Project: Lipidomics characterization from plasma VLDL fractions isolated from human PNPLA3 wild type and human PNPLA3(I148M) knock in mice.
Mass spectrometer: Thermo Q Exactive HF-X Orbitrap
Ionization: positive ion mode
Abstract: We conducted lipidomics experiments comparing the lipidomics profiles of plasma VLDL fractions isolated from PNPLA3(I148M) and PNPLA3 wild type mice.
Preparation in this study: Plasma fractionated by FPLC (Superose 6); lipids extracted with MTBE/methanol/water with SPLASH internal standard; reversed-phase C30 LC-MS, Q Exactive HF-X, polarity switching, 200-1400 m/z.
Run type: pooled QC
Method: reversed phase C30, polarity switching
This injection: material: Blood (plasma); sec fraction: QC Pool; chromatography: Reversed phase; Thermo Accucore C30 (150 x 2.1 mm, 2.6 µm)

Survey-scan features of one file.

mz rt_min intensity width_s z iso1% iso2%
1056.0425 23.46 7.5e5 160 - - -
962.9104 23.46 3.7e5 8 - - -
285.1669 23.46 3.3e5 19 - - -
210.1602 23.46 3.0e5 12 - - -
881.9476 23.48 8.0e5 175 - - -
953.0002 23.48 7.3e5 73 - - -
1037.0926 23.48 6.3e5 136 - - -
337.1044 23.48 4.1e5 27 - - -
685.4359 23.48 4.0e5 24 - - -
681.5955 23.48 3.9e5 85 - - -
1058.0508 23.48 3.8e5 8 - - -
762.7596 23.48 3.6e5 13 - - -
309.2279 23.48 3.2e5 16 - - -
704.6918 23.48 3.1e5 15 - - -
658.5109 23.48 3.0e5 11 - - -
640.5867 23.48 3.0e5 8 - - -
989.8633 23.48 2.9e5 10 - - -
901.9111 23.48 2.9e5 7 - - -
556.4420 23.48 2.7e5 8 - - -
328.2538 23.49 3.9e5 19 - - -
214.1299 23.49 3.9e5 45 - - -
215.0790 23.51 5.3e5 146 - - -
239.0801 23.51 3.8e5 20 - - -
265.1656 23.51 3.2e5 23 - - -
1134.2282 23.51 3.0e5 5 - - -
938.0111 23.52 1.1e6 151 - - -
1008.0500 23.52 4.6e5 46 - - -
344.2277 23.52 3.1e5 25 - - -
249.1707 23.52 2.7e5 11 - - -
1026.0632 23.54 5.1e5 77 - - -
967.9853 23.54 4.6e5 11 - - -
852.9113 23.54 4.1e5 25 - - -
256.1755 23.54 3.9e5 21 - - -
1054.0953 23.54 3.6e5 10 - - -
971.9481 23.54 3.3e5 4 - - -
241.1295 23.54 2.8e5 9 - - -
875.7552 23.55 8.0e5 132 - - -
984.9871 23.55 6.8e5 162 - - -
755.6773 23.55 4.7e5 111 - - -
207.1603 23.55 4.4e5 47 - - -
829.7995 23.55 3.4e5 14 - - -
399.3082 23.55 3.3e5 46 - - -
229.1659 23.55 3.0e5 9 - - -
243.1091 23.57 3.7e5 14 - - -
1184.1873 23.57 3.5e5 8 - - -
393.3330 23.57 2.8e5 5 - - -
714.6594 23.57 2.6e5 7 - - -
244.1404 23.57 2.5e5 8 - - -
946.9162 23.58 7.4e5 9 - - -
409.2546 23.58 4.0e5 144 - - -
567.4924 23.58 2.7e5 9 - - -
759.2237 23.60 3.3e5 29 - - -
351.3296 23.60 3.1e5 17 - - -
229.1991 23.61 4.1e5 21 - - -
723.5128 23.61 4.0e5 42 - - -
477.4784 23.61 3.8e5 30 - - -
290.2336 23.61 3.7e5 18 - - -
1091.1375 23.61 3.5e5 5 - - -
409.3119 23.61 3.2e5 17 - - -
887.9158 23.61 2.9e5 9 - - -
294.1550 23.61 2.9e5 7 - - -
265.1265 23.61 2.4e5 8 - - -
947.9183 23.63 6.9e5 11 1 41 -
1078.1650 23.63 5.4e5 148 - - -
1106.1962 23.63 4.4e5 145 - - -
967.9852 23.63 4.0e5 39 - - -
855.7881 23.63 3.9e5 7 - - -
980.0191 23.63 3.6e5 10 - - -
233.0784 23.63 3.3e5 18 - - -
634.6352 23.63 2.9e5 7 - - -
658.5102 23.63 2.7e5 8 - - -
927.9226 23.64 3.8e5 10 - - -
265.2386 23.64 3.0e5 9 - - -
787.7834 23.65 4.2e5 100 - - -
261.1317 23.65 4.1e5 35 - - -
923.9566 23.65 3.6e5 10 - - -
538.5093 23.65 3.3e5 9 - - -
1051.1366 23.65 3.3e5 23 - - -
911.9236 23.65 3.2e5 6 - - -
1058.0489 23.65 3.1e5 9 - - -
556.4425 23.65 2.9e5 13 - - -
578.5723 23.65 2.8e5 4 - - -
435.4556 23.65 2.7e5 7 - - -
705.5899 23.65 2.4e5 7 - - -
369.3512 23.67 6.5e5 9 - - -
1035.0781 23.67 4.7e5 100 - - -
339.0514 23.67 3.7e5 83 - - -
224.8359 23.67 3.6e5 6 - - -
806.8150 23.67 3.6e5 18 - - -
648.6306 23.67 3.6e5 11 - - -
775.6949 23.67 3.5e5 18 - - -
269.1721 23.67 2.8e5 8 - - -
1180.2016 23.67 2.8e5 10 - - -
309.2276 23.68 3.7e5 6 - - -
1239.2491 23.70 2.6e5 10 - - -
425.3662 23.70 2.6e5 16 - - -
1038.0991 23.71 4.8e5 30 - - -
681.4842 23.71 3.6e5 35 - - -
354.3366 23.71 3.4e5 26 - - -
214.1298 23.71 3.3e5 34 - - -
751.7552 23.71 2.9e5 4 - - -
210.1601 23.71 2.5e5 6 - - -
301.1265 23.71 2.4e5 7 - - -
920.8993 23.73 8.5e5 12 1 74 -
999.0382 23.73 3.7e5 59 - - -
815.8131 23.73 2.5e5 10 - - -
1036.0818 23.74 4.6e5 17 - - -
971.9474 23.74 3.0e5 10 - - -
1010.0679 23.76 6.0e5 204 - - -
985.9956 23.76 4.9e5 6 - - -
415.2113 23.76 4.6e5 149 - - -
494.4773 23.76 3.3e5 26 - - -
938.9484 23.77 3.0e5 8 - - -
279.1062 23.79 5.6e5 102 - - -
760.7556 23.79 4.4e5 31 - - -
1063.1081 23.79 3.9e5 17 - - -
723.7232 23.79 3.8e5 12 - - -
341.2662 23.79 3.4e5 12 - - -
1082.1273 23.79 3.3e5 10 - - -
265.2021 23.79 3.1e5 7 - - -
438.2275 23.79 2.8e5 37 - - -
897.9459 23.80 6.4e5 105 - - -
235.1302 23.80 2.3e5 9 - - -
390.2976 23.81 4.3e5 28 - - -
443.1830 23.81 4.2e5 66 - - -
1093.1539 23.81 4.1e5 16 - - -
980.0184 23.81 4.0e5 7 - - -
241.0955 23.81 3.5e5 13 - - -
289.1619 23.81 3.2e5 7 - - -
685.6957 23.81 2.8e5 11 - - -
224.8338 23.83 3.9e5 20 - - -
1027.9132 23.83 3.2e5 6 - - -
510.4047 23.84 3.7e5 49 - - -
1000.9836 23.84 3.2e5 13 - - -
259.1399 23.84 2.6e5 9 - - -
606.6036 23.84 2.6e5 6 - - -
998.0329 23.86 6.1e5 92 - - -
546.2854 23.86 5.7e5 75 - - -
243.1090 23.86 4.6e5 17 - - -
1113.1075 23.86 4.4e5 36 - - -
751.6325 23.86 4.0e5 47 - - -
852.9111 23.86 3.3e5 8 - - -
531.5251 23.86 3.2e5 9 - - -
670.6326 23.86 3.1e5 7 - - -
319.2840 23.86 3.0e5 18 - - -
1094.1621 23.86 2.7e5 7 - - -
722.5890 23.87 8.1e5 128 - - -
1050.1355 23.87 7.6e5 176 - - -
951.9886 23.87 4.5e5 12 - - -
957.9622 23.87 4.5e5 14 - - -
536.5051 23.87 4.0e5 23 - - -
1005.0305 23.87 3.3e5 14 - - -
1184.1876 23.87 3.3e5 5 - - -
239.0802 23.87 2.9e5 14 - - -
210.0848 23.87 2.9e5 6 - - -
211.1804 23.87 2.7e5 17 - - -
364.3419 23.89 3.8e5 87 - - -
237.1330 23.89 3.6e5 14 - - -
244.1654 23.89 3.3e5 13 - - -
269.1721 23.89 3.3e5 7 - - -
538.5088 23.89 3.2e5 9 - - -
551.2406 23.89 3.1e5 12 - - -
1054.0940 23.90 3.9e5 9 - - -
231.1350 23.90 3.4e5 13 - - -
704.6919 23.90 3.0e5 9 - - -
979.0144 23.92 3.9e5 4 - - -
983.0413 23.92 3.7e5 44 - - -
309.2278 23.92 3.1e5 18 - - -
955.0107 23.92 2.8e5 23 - - -
331.1123 23.93 6.8e5 207 - - -
1007.0470 23.93 5.1e5 58 1 86 -
1133.2220 23.93 3.6e5 6 - - -
1066.1313 23.93 3.5e5 9 - - -
265.1655 23.93 3.2e5 18 - - -
341.1113 23.93 2.9e5 9 - - -
1022.1061 23.94 9.5e5 149 1 51 -
566.5403 23.94 4.7e5 31 - - -
895.8874 23.94 4.7e5 5 - - -
1079.1034 23.94 3.7e5 13 - - -
300.2015 23.94 3.6e5 17 - - -
730.6596 23.94 3.4e5 7 - - -
909.9793 23.96 1.2e6 149 - - -
759.6728 23.96 7.9e5 142 - - -
985.9950 23.96 5.1e5 9 - - -
950.9838 23.96 4.7e5 148 - - -
283.2245 23.96 3.8e5 20 - - -
858.8837 23.96 3.7e5 28 - - -
1027.0694 23.96 3.6e5 20 - - -
527.4351 23.96 3.3e5 14 - - -
568.5483 23.96 3.3e5 10 - - -
658.5103 23.96 3.0e5 17 - - -
680.6392 23.96 2.9e5 8 - - -
257.1605 23.96 2.5e5 6 - - -
1040.0473 23.97 8.8e5 200 - - -
1097.1135 23.97 5.4e5 110 - - -
323.1447 23.97 3.8e5 16 - - -
421.3518 23.97 3.4e5 49 - - -
554.5329 23.97 3.4e5 8 - - -
463.4874 23.97 3.2e5 16 - - -
747.5231 23.99 7.2e5 148 - - -
